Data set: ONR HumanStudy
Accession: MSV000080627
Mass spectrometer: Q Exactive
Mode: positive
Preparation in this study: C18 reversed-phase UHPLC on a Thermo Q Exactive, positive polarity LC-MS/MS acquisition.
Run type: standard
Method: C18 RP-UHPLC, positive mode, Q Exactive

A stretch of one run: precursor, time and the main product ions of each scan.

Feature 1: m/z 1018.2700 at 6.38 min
#mass/charge	norm. int.
73.0472	22
91.0573	100
167.0566	16
237.0793	53
239.0775	21
287.0106	16
299.0644	15
301.0630	29
356.0771	34
357.0738	32

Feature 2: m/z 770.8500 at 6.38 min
#mass/charge	norm. int.
54.0829	4
90.9766	72
158.9638	76
184.0760	30
226.9514	100
294.9421	11
362.9309	9
392.0200	6

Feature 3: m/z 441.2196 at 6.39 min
#mass/charge	norm. int.
59.0611	18
89.0602	6
90.9765	100
158.9659	5
271.1570	7
327.2256	86
328.2339	19
373.2324	86
374.2406	22
423.4248	6

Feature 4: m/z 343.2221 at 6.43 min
#mass/charge	norm. int.
89.0604	4
90.9772	21
107.9677	17
299.1681	4
299.1993	15
343.2218	100

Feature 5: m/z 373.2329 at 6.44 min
#mass/charge	norm. int.
90.9765	100
259.1742	2
293.1208	3
327.2261	100
328.2355	25
373.2346	22

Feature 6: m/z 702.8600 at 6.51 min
#mass/charge	norm. int.
90.9765	89
158.9639	82
196.8566	3
226.9513	100
267.2715	4
294.9413	13
362.9289	7
376.7871	4
479.7386	4

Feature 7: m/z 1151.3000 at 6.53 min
#mass/charge	norm. int.
73.0469	25
91.0572	100
167.0552	24
285.0084	23
287.0060	19
299.0602	28
301.0587	19
355.0688	21
356.0703	20
357.0683	24

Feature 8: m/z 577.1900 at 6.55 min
#mass/charge	norm. int.
90.9765	69
221.9890	7
327.2261	83
328.2333	12
373.2314	100
374.2401	12
526.3837	7
564.5491	7

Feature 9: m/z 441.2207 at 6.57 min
#mass/charge	norm. int.
59.0611	8
73.0289	5
90.9765	77
158.9660	6
170.9659	4
271.1563	8
327.2263	100
328.2363	24
373.2322	66
374.2374	11

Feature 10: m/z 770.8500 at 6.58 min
#mass/charge	norm. int.
86.8884	5
90.9765	67
158.9638	59
184.0756	21
226.9510	100
271.7486	5
294.9435	16
362.9289	7
554.5145	5
701.8104	4

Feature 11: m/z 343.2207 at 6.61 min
#mass/charge	norm. int.
89.0604	8
90.9773	18
107.9678	27
133.0872	7
172.0835	4
299.1995	17
343.2218	100

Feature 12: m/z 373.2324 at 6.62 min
#mass/charge	norm. int.
62.9825	3
90.9765	97
145.9984	2
158.9648	2
235.0812	2
327.2261	100
328.2287	24
373.2355	21
